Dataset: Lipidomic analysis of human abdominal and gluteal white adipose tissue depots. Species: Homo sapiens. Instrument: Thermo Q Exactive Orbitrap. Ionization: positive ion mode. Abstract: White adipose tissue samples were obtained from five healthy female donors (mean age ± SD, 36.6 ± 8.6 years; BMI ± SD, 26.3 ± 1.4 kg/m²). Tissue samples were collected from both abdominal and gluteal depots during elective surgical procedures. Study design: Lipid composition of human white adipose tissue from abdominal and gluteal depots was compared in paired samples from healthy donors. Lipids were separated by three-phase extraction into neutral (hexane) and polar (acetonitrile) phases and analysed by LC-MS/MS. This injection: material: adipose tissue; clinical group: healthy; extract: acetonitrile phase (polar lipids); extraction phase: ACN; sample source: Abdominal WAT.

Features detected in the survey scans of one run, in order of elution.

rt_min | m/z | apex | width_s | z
2.21 | 542.4273 | 9.0e4 | 32 | -
2.21 | 333.2064 | 4.4e4 | 24 | -
2.21 | 293.1750 | 4.1e4 | 19 | -
2.21 | 279.0940 | 3.4e4 | 13 | -
2.26 | 494.3257 | 3.6e5 | 16 | 1
2.26 | 366.3223 | 8.8e4 | 27 | -
2.26 | 349.2956 | 5.1e4 | 27 | -
2.30 | 852.5703 | 2.0e5 | 11 | -
2.35 | 808.5433 | 3.4e5 | 11 | -
2.35 | 441.1897 | 2.0e5 | 8 | -
2.35 | 302.2696 | 1.8e5 | 11 | -
2.35 | 767.4120 | 1.7e5 | 11 | 1
2.35 | 329.1601 | 1.4e5 | 11 | -
2.35 | 298.2747 | 1.1e5 | 21 | -
2.35 | 385.8129 | 3.8e4 | 19 | -
2.39 | 776.5749 | 2.7e5 | 13 | -
2.39 | 762.4554 | 2.5e5 | 13 | -
2.39 | 410.3486 | 1.4e5 | 35 | -
2.39 | 790.4864 | 8.4e4 | 19 | -
2.39 | 325.2743 | 7.4e4 | 64 | -
2.39 | 305.2478 | 6.6e4 | 53 | -
2.39 | 536.8927 | 6.6e4 | 77 | -
2.39 | 489.3993 | 5.8e4 | 123 | -
2.39 | 404.3380 | 4.7e4 | 29 | -
2.39 | 369.2642 | 4.3e4 | 11 | -
2.44 | 764.5171 | 3.5e5 | 11 | 1
2.44 | 287.2224 | 2.0e5 | 8 | -
2.44 | 733.5519 | 1.7e5 | 11 | -
2.44 | 624.4424 | 5.7e4 | 37 | -
2.44 | 337.2744 | 5.3e4 | 56 | -
2.44 | 404.8201 | 4.1e4 | 56 | -
2.48 | 424.3643 | 4.7e5 | 16 | -
2.48 | 281.2958 | 3.8e5 | 8 | -
2.48 | 720.4911 | 3.1e5 | 11 | -
2.48 | 542.3233 | 1.1e5 | 16 | -
2.48 | 282.2798 | 1.1e5 | 16 | -
2.48 | 400.3430 | 6.4e4 | 27 | -
2.48 | 427.2657 | 6.2e4 | 53 | -
2.52 | 441.3322 | 4.4e5 | 13 | 2
2.52 | 548.3354 | 2.5e5 | 11 | -
2.52 | 864.6274 | 2.2e5 | 13 | -
2.52 | 293.2481 | 7.0e4 | 35 | -
2.52 | 271.1909 | 3.8e4 | 27 | -
2.52 | 331.0029 | 3.6e4 | 24 | -
2.57 | 374.3636 | 3.5e5 | 11 | -
2.57 | 820.6012 | 3.1e5 | 13 | 1
2.57 | 419.3173 | 2.3e5 | 13 | -
2.57 | 676.4647 | 2.0e5 | 11 | -
2.57 | 353.2684 | 1.8e5 | 19 | -
2.57 | 329.2805 | 1.6e5 | 16 | -
2.57 | 339.2900 | 1.0e5 | 37 | -
2.57 | 324.2905 | 7.8e4 | 19 | -
2.57 | 750.4545 | 6.1e4 | 16 | -
2.57 | 291.2316 | 5.6e4 | 32 | -
2.57 | 580.9188 | 5.1e4 | 56 | -
2.57 | 360.3116 | 5.0e4 | 16 | -
2.57 | 373.2961 | 3.5e4 | 43 | -
2.61 | 776.5748 | 4.9e5 | 11 | 1
2.61 | 482.3256 | 4.5e5 | 13 | -
2.61 | 336.3115 | 3.8e5 | 19 | 1
2.61 | 319.2850 | 3.4e5 | 19 | 1
2.61 | 397.2959 | 2.9e5 | 11 | -
2.61 | 415.2463 | 1.9e5 | 11 | -
2.61 | 442.3538 | 1.7e5 | 13 | -
2.61 | 536.3908 | 9.7e4 | 75 | -
2.61 | 558.4028 | 8.6e4 | 115 | -
2.61 | 430.8546 | 8.4e4 | 123 | -
2.61 | 439.8166 | 8.2e4 | 128 | -
2.61 | 271.1546 | 6.4e4 | 13 | -
2.61 | 255.1960 | 4.4e4 | 29 | -
2.61 | 453.1672 | 4.3e4 | 16 | -
2.61 | 460.2944 | 3.3e4 | 16 | -
2.66 | 735.4207 | 4.2e5 | 11 | -
2.66 | 438.3226 | 3.0e5 | 13 | -
2.66 | 374.3445 | 2.4e5 | 11 | -
2.66 | 307.1909 | 9.8e4 | 19 | -
2.66 | 604.4434 | 8.1e4 | 11 | -
2.66 | 376.3258 | 4.1e4 | 19 | -
2.70 | 732.5487 | 5.2e5 | 11 | 1
2.70 | 375.2514 | 3.7e5 | 11 | -
2.70 | 316.2854 | 2.7e5 | 11 | -
2.70 | 492.3654 | 1.6e5 | 24 | 2
2.70 | 334.3114 | 1.5e5 | 11 | -
2.70 | 384.3115 | 1.4e5 | 16 | -
2.70 | 733.4053 | 1.2e5 | 21 | -
2.70 | 297.2069 | 8.5e4 | 16 | -
2.70 | 514.8794 | 8.1e4 | 72 | -
2.70 | 391.2256 | 6.1e4 | 13 | -
2.75 | 470.3517 | 2.0e5 | 19 | 2
2.75 | 331.2250 | 1.4e5 | 11 | -
2.75 | 560.4171 | 7.5e4 | 21 | -
2.75 | 261.1120 | 4.2e4 | 16 | -
2.79 | 253.1804 | 3.2e5 | 16 | -
2.79 | 448.3389 | 2.2e5 | 13 | 2
2.79 | 744.4459 | 1.8e5 | 19 | -
2.79 | 749.4018 | 1.6e5 | 11 | -
2.79 | 311.2952 | 1.5e5 | 11 | -
2.79 | 878.6422 | 8.7e4 | 13 | -
2.79 | 450.3223 | 8.2e4 | 107 | -
2.79 | 373.9005 | 8.0e4 | 123 | -
2.79 | 304.8960 | 7.8e4 | 120 | -
2.79 | 427.2469 | 7.3e4 | 40 | -
2.79 | 510.3910 | 4.8e4 | 53 | -
2.79 | 505.8568 | 4.5e4 | 85 | -
2.79 | 783.3815 | 4.4e4 | 16 | -
2.79 | 292.2852 | 4.0e4 | 11 | -
2.83 | 732.4447 | 2.8e5 | 11 | 1
2.83 | 760.4756 | 2.3e5 | 8 | -
2.83 | 546.3570 | 2.1e5 | 13 | -
2.83 | 737.3995 | 1.8e5 | 13 | -
2.83 | 426.3250 | 1.7e5 | 16 | 2
2.83 | 350.3064 | 8.3e4 | 21 | -
2.83 | 452.3383 | 7.1e4 | 32 | -
2.83 | 499.0797 | 4.8e4 | 53 | -
2.83 | 372.1669 | 4.6e4 | 27 | -
2.88 | 834.6164 | 1.8e5 | 16 | 1
2.88 | 544.3847 | 1.7e5 | 13 | -
2.88 | 628.4999 | 8.7e4 | 51 | -
2.88 | 317.8863 | 7.9e4 | 112 | -
2.88 | 472.3645 | 7.9e4 | 21 | -
2.88 | 541.4515 | 7.6e4 | 38 | -
2.88 | 334.8764 | 4.9e4 | 93 | -
2.88 | 509.8760 | 4.5e4 | 107 | -
2.92 | 400.3431 | 4.8e5 | 11 | -
2.92 | 804.5021 | 4.2e5 | 13 | 1
2.92 | 790.5901 | 4.0e5 | 16 | 1
2.92 | 408.2309 | 3.8e5 | 13 | -
2.92 | 363.1726 | 1.1e5 | 16 | -
2.92 | 252.0506 | 1.1e5 | 19 | -
2.92 | 385.1546 | 7.7e4 | 30 | -
2.92 | 545.4622 | 4.4e4 | 112 | -
2.92 | 404.3381 | 4.4e4 | 13 | -
2.97 | 259.1697 | 4.0e5 | 13 | -
2.97 | 429.3197 | 1.5e5 | 11 | -
2.97 | 728.4507 | 1.4e5 | 24 | -
2.97 | 384.3479 | 1.1e5 | 19 | -
2.97 | 561.3649 | 7.4e4 | 83 | -
2.97 | 420.8861 | 7.2e4 | 104 | -
2.97 | 453.8619 | 5.6e4 | 19 | -
2.97 | 321.2417 | 5.2e4 | 29 | -
2.97 | 401.1757 | 4.7e4 | 48 | -
2.97 | 333.3351 | 4.1e4 | 27 | -
3.01 | 762.4549 | 2.0e5 | 24 | -
3.01 | 500.3578 | 1.6e5 | 13 | -
3.01 | 809.4579 | 1.0e5 | 13 | -
3.01 | 426.8424 | 5.2e4 | 40 | -
3.01 | 372.0670 | 4.8e4 | 69 | -
3.01 | 374.0638 | 4.0e4 | 19 | -
3.06 | 426.3586 | 3.3e5 | 8 | -
3.06 | 399.3588 | 1.9e5 | 16 | -
3.06 | 439.4268 | 9.4e4 | 11 | -
3.06 | 646.3812 | 6.1e4 | 83 | -
3.06 | 315.2535 | 5.0e4 | 27 | -
3.06 | 358.1513 | 4.8e4 | 48 | -
3.10 | 697.4909 | 4.5e5 | 11 | -
3.10 | 371.1635 | 1.8e5 | 96 | -
3.10 | 378.3585 | 1.2e5 | 27 | -
3.10 | 428.3749 | 6.9e4 | 16 | -
3.10 | 498.8428 | 6.1e4 | 109 | -
3.10 | 266.1734 | 5.9e4 | 125 | -
3.10 | 263.2374 | 5.3e4 | 115 | -
3.10 | 641.3974 | 4.5e4 | 40 | -
3.15 | 333.3005 | 4.5e5 | 32 | 1
3.15 | 328.3579 | 2.8e5 | 24 | -
3.15 | 372.3478 | 2.3e5 | 35 | -
3.15 | 306.8523 | 1.9e5 | 146 | 1
3.15 | 305.9128 | 1.2e5 | 328 | -
3.15 | 492.8856 | 1.0e5 | 120 | -
3.15 | 436.8715 | 7.8e4 | 96 | -
3.15 | 498.9023 | 7.7e4 | 69 | -
3.15 | 535.9035 | 7.3e4 | 59 | -
3.15 | 379.9174 | 7.2e4 | 91 | -
3.15 | 294.9397 | 6.3e4 | 104 | -
3.15 | 340.3581 | 5.7e4 | 120 | -
3.15 | 422.3849 | 5.2e4 | 24 | -
3.19 | 407.3376 | 2.1e5 | 24 | -
3.19 | 360.3632 | 1.1e5 | 13 | -
3.19 | 581.4006 | 7.6e4 | 40 | -
3.19 | 560.8731 | 7.0e4 | 120 | -
3.19 | 358.8547 | 6.1e4 | 123 | -
3.19 | 580.4168 | 6.1e4 | 96 | -
3.19 | 442.1259 | 5.1e4 | 19 | -
3.19 | 341.2327 | 4.7e4 | 16 | -
3.24 | 518.3231 | 3.8e5 | 13 | -
3.24 | 749.4011 | 3.4e5 | 11 | 1
3.24 | 508.1899 | 3.3e5 | 8 | -
3.24 | 744.4452 | 2.9e5 | 16 | 1
3.24 | 297.0830 | 1.8e5 | 8 | -
3.24 | 411.1727 | 1.4e5 | 54 | -
3.24 | 451.2314 | 1.3e5 | 123 | -
3.24 | 359.3721 | 8.3e4 | 38 | -
3.24 | 439.1513 | 7.5e4 | 93 | -
3.24 | 447.9051 | 7.1e4 | 85 | -
3.24 | 368.2205 | 6.0e4 | 43 | -
3.24 | 427.2653 | 5.8e4 | 27 | -
3.24 | 558.9056 | 5.7e4 | 77 | -
3.24 | 389.2553 | 5.2e4 | 61 | -
3.24 | 638.3104 | 4.8e4 | 40 | -
3.24 | 331.0028 | 4.7e4 | 19 | -
3.24 | 311.9297 | 4.2e4 | 30 | -
